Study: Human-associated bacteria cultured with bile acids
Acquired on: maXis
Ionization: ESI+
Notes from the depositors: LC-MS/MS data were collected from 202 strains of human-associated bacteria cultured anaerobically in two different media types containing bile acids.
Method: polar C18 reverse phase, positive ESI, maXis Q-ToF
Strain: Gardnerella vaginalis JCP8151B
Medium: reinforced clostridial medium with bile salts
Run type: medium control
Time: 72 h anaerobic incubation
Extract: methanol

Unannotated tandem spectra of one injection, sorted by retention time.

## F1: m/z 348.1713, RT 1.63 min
{"ions": [[84.0276, 163], [84.0617, 224], [86.0777, 597], [110.0545, 1000], [115.0714, 419], [120.0623, 215], [126.0376, 191], [129.0909, 226], [130.0347, 346], [136.0584, 281], [147.0610, 335], [183.1043, 163], [185.1474, 250], [198.1132, 171], [207.0771, 451], [227.0944, 378], [234.0862, 173], [235.0721, 291], [241.1193, 165], [244.1272, 181], [252.0998, 679], [253.1065, 262], [291.1094, 506], [303.1180, 201], [321.1275, 494], [323.1199, 187], [339.1330, 588], [340.1404, 250]]}

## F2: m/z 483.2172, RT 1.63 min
{"ions": [[86.0770, 242], [87.0793, 74], [102.0398, 81], [110.0501, 104], [129.0866, 166], [131.1019, 139], [147.0989, 67], [148.0454, 137], [157.0911, 61], [171.0615, 140], [187.0946, 83], [193.1108, 70], [235.0796, 73], [240.0947, 87], [242.1411, 106], [245.1019, 1000], [253.0875, 53], [259.0865, 55], [314.1337, 56], [332.1322, 118], [339.1679, 81], [354.1111, 86], [355.1603, 99], [388.2420, 54], [396.0344, 55], [425.1927, 52], [451.1764, 63], [457.1429, 55]]}

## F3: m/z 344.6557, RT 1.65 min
{"ions": [[84.0253, 186], [84.0609, 158], [86.0774, 218], [97.0109, 144], [102.0370, 133], [110.0543, 963], [118.0687, 113], [126.0406, 105], [127.0236, 78], [128.0574, 73], [129.0864, 79], [183.1004, 226], [192.0537, 103], [199.0966, 1000], [200.1002, 92], [207.0741, 78], [209.0924, 78], [227.0971, 602], [229.1061, 440], [235.1066, 102], [237.0761, 70], [244.1105, 174], [247.1209, 75], [252.0983, 90], [265.0735, 136], [288.1461, 83], [290.1511, 66], [313.1006, 87]]}

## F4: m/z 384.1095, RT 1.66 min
{"ions": [[83.0398, 64], [84.0629, 104], [86.0767, 58], [91.0352, 74], [101.0541, 133], [110.0579, 70], [119.0319, 109], [120.0645, 148], [127.0702, 125], [128.0616, 49], [129.0861, 321], [136.0596, 725], [155.0667, 91], [162.0640, 122], [169.0826, 76], [188.0438, 175], [192.0419, 163], [197.1176, 54], [209.0799, 72], [215.1280, 171], [216.1246, 52], [234.0528, 193], [239.1387, 72], [240.1235, 99], [241.1229, 61], [252.0634, 1000], [253.0650, 110], [286.1418, 62]]}

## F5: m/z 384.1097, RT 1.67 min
{"ions": [[83.0418, 41], [84.0600, 125], [86.0400, 38], [86.0774, 56], [101.0537, 67], [110.0544, 48], [119.0330, 111], [127.0692, 44], [129.0859, 109], [136.0579, 501], [137.0594, 47], [141.0901, 42], [143.0670, 38], [162.0620, 115], [171.0667, 46], [181.0845, 52], [188.0443, 118], [192.0380, 133], [206.0559, 122], [211.1039, 43], [215.1274, 171], [234.0515, 142], [239.1021, 58], [240.1214, 57], [252.0638, 1000], [253.0658, 88], [286.1428, 145], [329.2086, 41]]}

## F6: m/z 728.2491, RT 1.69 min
{"ions": [[86.0793, 203], [102.0368, 196], [129.0873, 553], [130.0333, 829], [147.0644, 1000], [227.0560, 174], [245.0668, 237], [262.0950, 961], [313.1409, 257], [323.0867, 169], [331.1513, 315], [444.2395, 699], [484.7431, 191], [555.1940, 166], [557.7454, 247], [561.2109, 198], [606.2289, 178], [612.8203, 164], [630.2690, 169], [630.7849, 323], [639.2725, 174], [661.2553, 191], [670.2661, 159], [679.2626, 208], [679.7732, 257], [720.7334, 200], [725.3432, 230], [728.2509, 186]]}

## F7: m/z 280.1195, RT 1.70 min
{"ions": [[84.0621, 62], [87.0367, 57], [91.0352, 402], [103.0371, 32], [107.0315, 29], [110.0546, 48], [112.0045, 95], [116.0535, 407], [117.0546, 34], [119.0328, 225], [120.0353, 30], [120.0633, 158], [129.0870, 42], [130.0156, 63], [130.0475, 52], [131.0339, 40], [136.0603, 1000], [137.0641, 90], [147.0323, 51], [157.0518, 37], [158.0119, 102], [166.0737, 51], [172.0637, 40], [175.0747, 218], [176.0759, 49], [182.0472, 96], [200.0600, 261], [235.0728, 37]]}

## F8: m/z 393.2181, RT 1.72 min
{"ions": [[84.0622, 239], [86.0772, 302], [110.0565, 106], [118.0671, 103], [128.0925, 163], [129.0878, 161], [150.0744, 101], [157.0816, 98], [164.0937, 259], [168.0877, 132], [171.0635, 121], [189.0742, 95], [194.1052, 103], [196.0851, 177], [196.1204, 147], [212.1163, 248], [226.0973, 84], [230.1283, 1000], [231.1324, 99], [231.1568, 87], [262.1190, 91], [309.1727, 639], [310.1706, 93], [339.1909, 182], [355.1795, 101], [357.1923, 197], [358.1968, 105], [375.2049, 214]]}

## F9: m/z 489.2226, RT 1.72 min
{"ions": [[84.0249, 275], [84.0614, 417], [102.0363, 270], [103.0422, 130], [110.0559, 218], [129.0855, 335], [130.0341, 261], [130.0680, 140], [147.0621, 223], [159.0717, 135], [171.0645, 162], [173.0394, 269], [203.0910, 451], [208.0854, 148], [227.0912, 129], [242.1433, 344], [245.0669, 232], [245.1020, 1000], [246.1086, 143], [262.1318, 191], [276.1158, 143], [282.1401, 159], [317.1409, 170], [324.0848, 145], [346.1278, 165], [373.1688, 180], [392.2030, 130], [486.2636, 127]]}

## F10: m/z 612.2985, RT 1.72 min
{"ions": [[86.0422, 132], [110.0556, 138], [127.0681, 127], [129.0866, 202], [157.0806, 121], [167.0670, 112], [173.0455, 143], [185.0888, 99], [187.0958, 697], [191.0721, 118], [212.0997, 107], [238.1076, 156], [244.1211, 222], [257.1219, 158], [268.1187, 164], [269.1270, 130], [325.1397, 112], [338.1685, 107], [357.1708, 360], [369.1609, 130], [408.1964, 112], [415.1278, 142], [454.2274, 1000], [455.2269, 291], [490.7387, 99], [556.1967, 127], [610.3032, 118], [612.2946, 193]]}

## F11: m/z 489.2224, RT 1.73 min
{"ions": [[84.0250, 208], [84.0620, 351], [85.0098, 163], [86.0399, 380], [86.0773, 861], [102.0377, 398], [129.0868, 466], [140.0556, 212], [141.0862, 186], [143.0683, 144], [148.0501, 169], [171.0643, 319], [171.0970, 141], [185.0819, 453], [195.0711, 162], [203.0911, 1000], [207.1028, 176], [209.0797, 189], [231.0907, 192], [242.1375, 144], [244.1201, 174], [245.0676, 409], [245.1024, 983], [259.0850, 182], [262.1310, 296], [373.1644, 310], [390.1910, 182], [416.2299, 215]]}

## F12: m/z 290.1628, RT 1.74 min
{"ions": [[75.0065, 115], [84.0260, 202], [84.0610, 1000], [86.0413, 194], [86.0772, 623], [87.0187, 119], [97.9708, 117], [110.0540, 156], [112.0730, 146], [120.0666, 140], [126.0762, 183], [127.0689, 169], [129.0868, 712], [130.0472, 223], [130.0787, 131], [131.0653, 137], [132.0866, 469], [139.0729, 115], [147.0985, 125], [151.1059, 156], [158.0846, 150], [173.1169, 181], [196.1338, 121], [201.1199, 192], [219.1212, 296], [228.1782, 146], [244.1185, 127], [247.1181, 115]]}

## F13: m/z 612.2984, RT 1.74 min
{"ions": [[84.0626, 146], [97.0119, 106], [152.0407, 117], [155.0663, 148], [187.0975, 200], [189.0772, 127], [222.1139, 159], [230.1076, 131], [238.1058, 134], [244.1179, 246], [250.1175, 134], [268.1186, 200], [286.1239, 125], [296.0872, 100], [357.1677, 453], [363.1348, 111], [369.1776, 150], [379.0870, 100], [396.1903, 109], [408.1787, 113], [436.1646, 104], [445.2289, 111], [454.2260, 1000], [455.2246, 209], [474.1492, 125], [511.2505, 177], [578.3551, 100], [612.3067, 219]]}

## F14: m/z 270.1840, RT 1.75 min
{"ions": [[84.0617, 53], [86.0765, 96], [98.0414, 271], [99.0470, 26], [110.0478, 25], [113.0906, 42], [120.0641, 36], [138.1120, 86], [141.0874, 110], [166.1094, 74], [182.1517, 41], [183.1366, 547], [184.1403, 66], [211.1330, 1000], [212.1376, 96], [253.1557, 41], [270.1836, 183]]}

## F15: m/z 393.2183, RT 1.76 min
{"ions": [[86.0770, 297], [96.0271, 145], [98.0430, 57], [150.0757, 82], [161.0537, 53], [164.0946, 524], [165.0943, 62], [168.0885, 105], [171.0607, 69], [194.1047, 94], [196.0858, 115], [196.1215, 154], [197.0870, 63], [198.0989, 61], [212.1164, 430], [216.1144, 89], [230.1289, 1000], [231.1341, 110], [231.1603, 110], [248.1388, 62], [291.1621, 54], [309.1746, 591], [310.1774, 63], [339.1847, 102], [340.1917, 58], [357.1958, 240], [358.2047, 61], [375.2063, 67]]}

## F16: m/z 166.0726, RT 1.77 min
{"ions": [[77.0173, 110], [79.0365, 41], [81.0264, 30], [84.9408, 400], [91.0368, 72], [92.0398, 28], [93.0503, 33], [95.0313, 22], [96.0383, 23], [102.9529, 22], [103.0367, 563], [104.0413, 108], [108.0342, 26], [109.0183, 40], [118.0493, 32], [120.0642, 1000], [121.0671, 111], [123.0779, 33], [150.9934, 25]]}

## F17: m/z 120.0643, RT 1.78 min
{"ions": [[77.0180, 354], [78.0274, 35], [91.0362, 274], [95.0309, 77], [96.0338, 48], [96.9758, 201], [99.9339, 71], [102.0269, 44], [103.0368, 1000], [104.0396, 90], [105.0258, 83], [118.0485, 48], [118.0693, 134], [120.0640, 151]]}

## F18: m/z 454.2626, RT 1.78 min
{"ions": [[84.0256, 73], [84.0605, 97], [86.0409, 57], [110.0537, 141], [115.0238, 55], [127.0705, 68], [129.0871, 447], [130.0885, 112], [138.0375, 66], [187.0934, 211], [192.0928, 65], [207.1065, 54], [215.1287, 1000], [216.1329, 102], [222.1143, 158], [240.1261, 200], [244.0847, 58], [254.1446, 93], [275.1257, 68], [279.1258, 55], [282.1073, 64], [301.1432, 52], [331.2127, 78], [346.1834, 69], [365.1817, 59], [398.1869, 59], [423.6844, 55], [454.2604, 65]]}

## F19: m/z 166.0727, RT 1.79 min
{"ions": [[79.0349, 60], [80.0374, 25], [84.9402, 181], [91.0363, 59], [93.0527, 37], [96.0306, 29], [102.9482, 23], [103.0355, 475], [104.0396, 86], [105.0250, 50], [107.0317, 50], [108.0351, 21], [114.9554, 26], [118.0493, 28], [119.0300, 24], [119.0553, 35], [120.0637, 1000], [121.0435, 38], [121.0641, 157], [122.0749, 24], [130.0541, 42], [143.9817, 32]]}

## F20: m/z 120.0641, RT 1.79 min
{"ions": [[77.0194, 189], [78.0241, 54], [78.9637, 30], [91.0357, 216], [93.0507, 40], [95.0315, 52], [101.9959, 42], [103.0361, 1000], [103.0638, 28], [104.0415, 37], [105.0267, 80], [105.0505, 52], [118.0494, 98], [120.0628, 163]]}

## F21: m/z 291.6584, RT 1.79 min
{"ions": [[84.0242, 631], [84.0610, 309], [85.0284, 102], [86.0768, 343], [100.0582, 126], [110.0558, 213], [118.0706, 111], [120.0653, 269], [127.0727, 167], [129.0865, 1000], [130.0477, 102], [130.0891, 90], [131.0656, 132], [132.0844, 99], [143.0996, 156], [147.0973, 191], [163.0826, 94], [169.1180, 111], [195.0634, 94], [195.1032, 100], [215.1286, 431], [219.1237, 117], [223.0610, 100], [240.1230, 498], [241.1327, 118], [244.1552, 281], [258.1306, 167], [268.1287, 102]]}

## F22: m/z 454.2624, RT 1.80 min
{"ions": [[84.0612, 198], [86.0416, 115], [110.0525, 113], [126.0760, 71], [127.0706, 214], [129.0863, 645], [130.0377, 65], [136.0623, 67], [143.1033, 79], [155.0648, 83], [157.0882, 71], [169.1215, 103], [181.0849, 110], [187.0980, 88], [209.0809, 74], [215.1276, 1000], [216.1264, 60], [223.0947, 101], [238.0711, 75], [240.1267, 71], [254.1430, 177], [279.1454, 61], [301.1369, 91], [309.1877, 71], [310.1482, 66], [337.1814, 127], [400.1169, 61], [454.2626, 205]]}

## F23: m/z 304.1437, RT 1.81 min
{"ions": [[84.0259, 124], [84.0622, 142], [85.0193, 96], [86.0779, 1000], [88.0204, 87], [99.0355, 105], [110.0050, 74], [110.0543, 238], [112.0702, 73], [114.0801, 98], [116.0522, 89], [120.0672, 70], [122.0435, 63], [127.0350, 64], [128.0184, 158], [129.0856, 179], [131.0395, 61], [132.0860, 397], [143.1004, 184], [145.0448, 272], [159.0972, 137], [173.0441, 148], [175.1027, 65], [235.0665, 73], [240.1282, 95], [244.1248, 71], [245.1194, 142], [246.1270, 61]]}

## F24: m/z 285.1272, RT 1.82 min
{"ions": [[81.0247, 77], [82.0307, 107], [83.0417, 54], [84.0610, 129], [99.0734, 33], [110.0535, 1000], [111.0549, 83], [116.0548, 199], [120.0647, 373], [130.0547, 48], [136.0605, 56], [138.0486, 51], [143.1054, 111], [165.0414, 38], [166.0464, 68], [174.0549, 41], [179.9336, 41], [183.1355, 39], [194.0000, 33], [195.0817, 45], [208.1122, 37], [209.0768, 44], [212.1080, 349], [224.1116, 56], [240.1154, 39], [257.1323, 83], [268.0984, 46], [285.1253, 320]]}

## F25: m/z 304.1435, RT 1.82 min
{"ions": [[83.0398, 111], [84.0622, 309], [86.0055, 105], [86.0431, 113], [86.0770, 978], [98.0418, 133], [107.0398, 110], [110.0541, 116], [128.0187, 118], [129.0856, 304], [130.0487, 100], [132.0860, 450], [136.0573, 172], [139.0858, 94], [143.1057, 337], [145.0464, 257], [147.0998, 135], [155.0298, 158], [155.0682, 198], [159.0961, 138], [172.0966, 179], [182.0683, 146], [185.1498, 135], [189.1096, 111], [200.0959, 342], [217.1226, 611], [245.1174, 1000], [246.1210, 198]]}

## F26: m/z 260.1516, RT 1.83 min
{"ions": [[83.0429, 79], [84.0242, 113], [84.0623, 328], [85.0655, 37], [86.0772, 1000], [96.0246, 45], [100.0056, 45], [101.0532, 62], [110.0541, 182], [110.0808, 46], [112.0698, 77], [115.0678, 68], [120.0641, 89], [129.0860, 105], [130.0705, 60], [130.0914, 39], [132.0858, 508], [133.0903, 42], [143.0269, 43], [143.1019, 217], [158.0706, 40], [181.9408, 40], [189.1107, 218], [195.0561, 43], [198.9200, 39], [201.1140, 38], [251.1214, 39], [257.1554, 49]]}

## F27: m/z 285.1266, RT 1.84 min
{"ions": [[81.0249, 81], [82.0324, 96], [84.0257, 101], [86.0770, 61], [95.0416, 61], [100.0594, 66], [105.0525, 46], [110.0535, 1000], [111.0569, 66], [112.0686, 70], [113.0521, 57], [116.0546, 107], [120.0636, 581], [129.0856, 69], [136.0566, 61], [139.0555, 60], [143.1034, 104], [175.1085, 59], [187.0770, 48], [195.0775, 53], [203.0692, 94], [212.1057, 285], [240.1017, 68], [257.1330, 174], [258.1291, 44], [267.1311, 55], [268.1021, 126], [285.1272, 306]]}

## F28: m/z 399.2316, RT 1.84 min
{"ions": [[84.0243, 247], [86.0764, 219], [110.0549, 273], [112.0681, 190], [116.0539, 418], [120.0654, 170], [126.0379, 111], [127.0724, 119], [129.0502, 180], [129.0870, 230], [130.0318, 84], [136.0586, 120], [155.0671, 263], [158.0770, 264], [166.0690, 90], [167.0355, 84], [169.0943, 86], [175.1060, 387], [197.0923, 89], [197.1168, 651], [198.1198, 121], [226.1056, 81], [227.0972, 164], [230.1345, 181], [244.1185, 113], [282.9739, 99], [311.2030, 101], [399.2294, 1000]]}

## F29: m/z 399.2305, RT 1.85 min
{"ions": [[84.0260, 323], [86.0792, 265], [87.0811, 131], [110.0536, 282], [112.0718, 184], [116.0546, 228], [127.0717, 144], [129.0501, 329], [129.0830, 242], [136.0612, 198], [141.0876, 122], [156.0973, 119], [158.0786, 496], [169.1201, 181], [175.1058, 395], [185.0806, 117], [187.1021, 168], [197.1156, 1000], [198.1231, 117], [221.1222, 114], [225.1145, 158], [227.0928, 178], [231.1078, 119], [242.1375, 117], [285.1005, 122], [315.1242, 197], [363.1563, 128], [399.2341, 838]]}

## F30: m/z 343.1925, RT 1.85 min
{"ions": [[84.0243, 129], [84.0620, 338], [86.0396, 111], [86.0782, 227], [93.0257, 106], [110.0532, 308], [112.0705, 89], [115.0705, 102], [120.0686, 141], [127.0706, 1000], [129.0869, 197], [130.0687, 181], [143.1058, 129], [147.0979, 176], [151.0710, 102], [155.0667, 615], [156.0739, 213], [171.0699, 116], [173.0798, 108], [189.1060, 91], [197.0860, 93], [205.1152, 91], [225.0755, 86], [227.1091, 180], [230.1044, 116], [238.1149, 86], [249.0945, 89], [269.1101, 124]]}

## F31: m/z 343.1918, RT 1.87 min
{"ions": [[84.0255, 54], [84.0605, 87], [86.0778, 157], [110.0553, 278], [111.0724, 60], [120.0664, 79], [127.0702, 1000], [129.0839, 106], [130.0816, 49], [139.0592, 43], [140.0670, 62], [142.0787, 50], [147.0962, 62], [152.0681, 63], [155.0658, 533], [155.1121, 49], [173.0764, 114], [173.1155, 55], [175.0864, 45], [183.1396, 71], [189.1129, 52], [215.1376, 48], [230.0988, 48], [238.1091, 56], [240.1616, 51], [244.1195, 45], [244.1604, 65], [272.1650, 61]]}

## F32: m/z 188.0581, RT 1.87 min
{"ions": [[77.0187, 90], [78.9778, 84], [86.0767, 110], [93.0489, 75], [96.0244, 73], [99.0140, 112], [100.9148, 88], [103.0344, 97], [107.8852, 70], [115.0383, 154], [117.0522, 110], [117.9154, 88], [118.0477, 1000], [118.9269, 77], [131.9575, 112], [132.0854, 81], [132.9113, 95], [142.0541, 81], [143.0587, 795], [144.0599, 271], [145.0650, 86], [146.0429, 350], [147.0494, 93], [152.9604, 81], [153.0408, 104], [159.9560, 128], [170.0415, 156], [186.0765, 99]]}

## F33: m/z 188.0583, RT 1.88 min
{"ions": [[84.9422, 55], [84.9959, 27], [89.0183, 33], [91.0330, 101], [97.9507, 71], [103.0367, 29], [104.0399, 30], [113.0623, 42], [115.0375, 162], [116.0409, 30], [117.0498, 180], [118.0477, 1000], [119.0532, 96], [122.0582, 30], [136.9364, 52], [139.0292, 68], [140.0287, 25], [141.8761, 25], [142.0093, 27], [142.0512, 140], [142.0760, 25], [143.0578, 343], [144.0618, 147], [146.0453, 489], [147.0442, 28], [155.0464, 25], [170.0474, 138], [188.0615, 57]]}

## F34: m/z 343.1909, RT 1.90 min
{"ions": [[84.0246, 126], [84.0602, 123], [86.0438, 68], [86.0756, 134], [88.0200, 115], [110.0553, 239], [127.0707, 1000], [129.0883, 106], [132.0686, 116], [138.0791, 115], [147.1002, 93], [155.0663, 725], [162.0376, 65], [162.0620, 67], [169.0494, 76], [175.1056, 96], [183.1010, 205], [183.1378, 186], [187.0601, 141], [189.1116, 119], [201.1131, 294], [206.0977, 98], [211.1360, 98], [217.1442, 98], [240.1316, 83], [252.0986, 77], [266.1560, 92], [326.1599, 70]]}

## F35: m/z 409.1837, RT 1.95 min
{"ions": [[86.0767, 24], [110.0545, 20], [136.0597, 34], [144.0672, 53], [146.0449, 174], [147.0501, 32], [155.0668, 23], [159.0791, 46], [171.0661, 21], [188.0583, 1000], [189.0618, 113], [205.0865, 103]]}

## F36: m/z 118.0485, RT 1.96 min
{"ions": [[74.9975, 22], [77.0185, 57], [86.9839, 32], [89.0197, 50], [90.0263, 173], [91.0351, 1000], [92.0386, 24], [97.0105, 27], [97.9117, 23], [103.0384, 46], [105.0301, 32], [115.0334, 22], [118.0485, 544]]}

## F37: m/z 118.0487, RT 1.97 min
{"ions": [[75.0060, 47], [78.9669, 31], [89.0203, 254], [90.0294, 97], [90.9264, 31], [91.0357, 1000], [92.0375, 106], [96.0257, 49], [96.9791, 84], [102.0295, 39], [103.0353, 77], [115.0369, 28], [118.0483, 557]]}

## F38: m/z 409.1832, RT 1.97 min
{"ions": [[84.0596, 31], [86.0764, 62], [110.0510, 29], [113.0570, 26], [118.0485, 29], [132.0637, 27], [136.0605, 24], [144.0661, 83], [146.0451, 287], [147.0534, 23], [159.0751, 107], [173.1171, 30], [181.0884, 21], [188.0577, 1000], [189.0607, 151], [190.0639, 37], [205.0849, 136], [263.1166, 21]]}

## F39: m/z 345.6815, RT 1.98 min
{"ions": [[84.0247, 403], [84.0608, 215], [86.0777, 1000], [101.0547, 102], [102.0364, 191], [110.0530, 220], [116.0547, 154], [127.0700, 477], [129.0504, 156], [129.0872, 410], [130.0711, 122], [141.0853, 115], [146.0438, 121], [147.0988, 296], [155.0686, 425], [155.1049, 93], [157.0834, 291], [171.0664, 225], [173.1158, 479], [183.1001, 534], [184.1036, 141], [187.1381, 88], [189.0753, 111], [201.1113, 500], [202.1137, 137], [205.0879, 211], [217.0694, 123], [262.1303, 285]]}

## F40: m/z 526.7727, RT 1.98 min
{"ions": [[84.0607, 160], [110.0550, 492], [111.0560, 164], [118.0692, 139], [129.0863, 156], [171.0616, 213], [178.1222, 316], [185.0849, 156], [189.0646, 194], [203.0905, 1000], [204.0904, 345], [205.0830, 218], [213.1226, 177], [223.1465, 894], [224.1469, 132], [234.1084, 149], [244.1591, 196], [341.2094, 486], [361.1838, 145], [369.1805, 183], [379.1992, 218], [398.0995, 149], [424.7091, 234], [425.2106, 286], [444.2485, 250], [474.2474, 166], [481.2650, 143], [526.7653, 143]]}

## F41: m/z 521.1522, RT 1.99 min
{"ions": [[84.0238, 81], [100.0046, 40], [102.0376, 172], [113.0537, 61], [129.0886, 87], [130.0359, 46], [146.0125, 1000], [147.0121, 66], [148.0461, 81], [167.0672, 59], [169.0912, 44], [195.0675, 75], [213.0744, 81], [217.0531, 476], [219.0495, 61], [241.0720, 161], [242.0680, 76], [244.1221, 52], [244.1505, 88], [245.0479, 323], [248.1663, 39], [259.0815, 277], [260.0886, 90], [279.0929, 40], [292.0614, 48], [341.2165, 85], [351.1974, 41], [450.1548, 40]]}

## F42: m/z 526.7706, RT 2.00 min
{"ions": [[86.0417, 158], [110.0549, 318], [129.0889, 269], [142.0750, 127], [155.0667, 143], [156.0638, 120], [171.0663, 109], [187.0938, 111], [189.0678, 112], [197.1165, 114], [203.0909, 1000], [204.0875, 171], [223.1452, 391], [240.1269, 248], [272.1153, 120], [286.1401, 155], [305.0774, 99], [341.2126, 566], [347.0366, 99], [361.1950, 140], [411.7216, 181], [412.2182, 104], [424.7108, 198], [425.2149, 104], [472.2365, 120], [501.2231, 146], [509.2475, 108], [526.7642, 104]]}

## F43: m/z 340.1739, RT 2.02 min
{"ions": [[84.0240, 369], [86.0426, 234], [110.0539, 1000], [112.0705, 141], [120.0631, 292], [127.0690, 212], [129.0875, 170], [130.0353, 246], [132.0648, 185], [143.0646, 113], [147.0620, 269], [155.0743, 484], [175.1070, 372], [221.0913, 135], [227.0921, 408], [231.1454, 162], [244.1202, 371], [248.1100, 125], [249.0892, 268], [253.1571, 116], [266.1162, 626], [267.1195, 129], [269.1137, 127], [288.1010, 239], [305.1262, 258], [306.1211, 141], [317.0395, 112], [323.1396, 535]]}

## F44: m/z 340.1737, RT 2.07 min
{"ions": [[84.0260, 173], [86.0406, 75], [86.0775, 288], [110.0547, 1000], [111.0587, 71], [115.0731, 57], [120.0641, 106], [129.0865, 109], [130.0355, 230], [147.0614, 303], [155.0792, 390], [186.0755, 168], [188.0587, 57], [221.0922, 83], [227.0932, 168], [244.1205, 320], [249.0889, 322], [260.1069, 61], [266.1155, 765], [267.1201, 133], [282.1416, 89], [287.1197, 82], [288.1024, 288], [289.1072, 103], [305.1295, 366], [306.1111, 91], [323.1401, 749], [324.1443, 159]]}

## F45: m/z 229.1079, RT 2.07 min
{"ions": [[78.9636, 25], [80.0300, 35], [84.0246, 467], [84.0612, 57], [85.0277, 45], [86.0778, 1000], [87.0724, 31], [94.9940, 24], [110.0544, 49], [113.0905, 26], [116.0543, 829], [117.0587, 64], [117.9174, 29], [118.0690, 31], [121.0664, 26], [127.0745, 26], [136.9377, 27], [138.0224, 24], [140.0404, 26], [142.0502, 37], [152.9870, 28], [163.9309, 62], [169.0832, 39], [180.0526, 26], [182.0848, 25], [183.1008, 43], [197.0227, 26], [202.0644, 42]]}

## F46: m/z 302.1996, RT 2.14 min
{"ions": [[80.0319, 60], [84.0244, 119], [84.0611, 117], [86.0418, 117], [86.0776, 1000], [87.0881, 45], [100.0062, 42], [100.0573, 55], [110.0551, 84], [113.0539, 71], [120.0631, 70], [129.0844, 89], [132.0849, 66], [143.0714, 49], [144.0349, 34], [145.0810, 82], [147.0661, 55], [167.0608, 51], [185.1500, 34], [199.1656, 51], [212.1293, 55], [221.1069, 44], [226.1038, 34], [243.9161, 38], [244.1206, 52], [253.0604, 35], [267.1639, 37], [288.0348, 35]]}

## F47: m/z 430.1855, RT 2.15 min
{"ions": [[86.0819, 151], [110.0544, 138], [114.0493, 1000], [130.0517, 173], [136.0456, 151], [142.0305, 138], [143.0990, 207], [145.0479, 193], [147.0599, 235], [148.0466, 217], [154.0767, 151], [165.0559, 128], [169.1154, 136], [183.0978, 286], [188.0597, 279], [198.0923, 126], [199.0896, 188], [200.0765, 180], [214.1100, 170], [229.1136, 244], [245.1028, 128], [261.1478, 151], [324.0847, 126], [345.1424, 454], [354.1732, 168], [374.2014, 289], [375.1455, 173], [406.1622, 165]]}

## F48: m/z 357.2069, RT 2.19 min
{"ions": [[84.0613, 254], [85.0653, 101], [86.0416, 178], [86.0766, 445], [110.0543, 311], [116.0538, 95], [127.0697, 342], [129.0856, 302], [132.0603, 83], [136.0552, 82], [143.1025, 396], [155.0671, 1000], [171.0981, 158], [175.1042, 91], [182.0999, 87], [193.0863, 113], [199.0935, 89], [207.0717, 100], [213.0066, 97], [215.1252, 86], [217.1900, 87], [245.0964, 94], [255.1307, 108], [269.1647, 89], [277.0801, 93], [277.0996, 87], [345.2160, 98], [357.2051, 109]]}

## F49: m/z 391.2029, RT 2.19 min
{"ions": [[84.0243, 74], [84.0608, 94], [86.0400, 149], [86.0773, 159], [97.0099, 78], [110.0529, 186], [120.0644, 173], [127.0710, 74], [129.0886, 119], [150.0772, 73], [164.0940, 170], [168.1246, 88], [177.0898, 125], [189.0768, 416], [194.1082, 92], [196.0864, 74], [198.1027, 94], [212.1170, 229], [230.1282, 1000], [231.1291, 89], [248.1375, 83], [263.1779, 113], [307.1559, 129], [309.1743, 342], [339.1838, 113], [355.1812, 165], [357.1919, 94], [374.1878, 74]]}

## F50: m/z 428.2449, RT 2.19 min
{"ions": [[84.0604, 91], [86.0414, 116], [86.0778, 287], [99.0259, 189], [101.0539, 83], [110.0531, 83], [114.0479, 212], [120.0687, 73], [136.0445, 115], [143.0631, 111], [147.0627, 374], [157.1183, 103], [158.0451, 115], [170.0406, 83], [173.1149, 96], [195.1081, 80], [199.0893, 72], [215.1365, 74], [217.0746, 122], [225.0964, 83], [227.0916, 407], [229.1058, 137], [244.1198, 1000], [245.1282, 237], [255.1342, 87], [260.1518, 81], [283.7813, 76], [345.1280, 97]]}

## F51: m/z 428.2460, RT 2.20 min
{"ions": [[84.0265, 155], [84.0628, 122], [86.0784, 78], [110.0535, 54], [114.0495, 122], [127.0704, 80], [129.0880, 115], [130.0333, 247], [143.1035, 76], [146.0452, 59], [147.0617, 698], [157.1170, 76], [166.0747, 77], [169.1180, 57], [171.0635, 56], [180.0574, 61], [226.1092, 55], [227.0927, 126], [228.0900, 65], [235.1346, 62], [244.1185, 1000], [245.1243, 94], [249.1146, 67], [315.0978, 87], [327.1699, 109], [340.2021, 56], [352.1396, 57], [375.1529, 103]]}
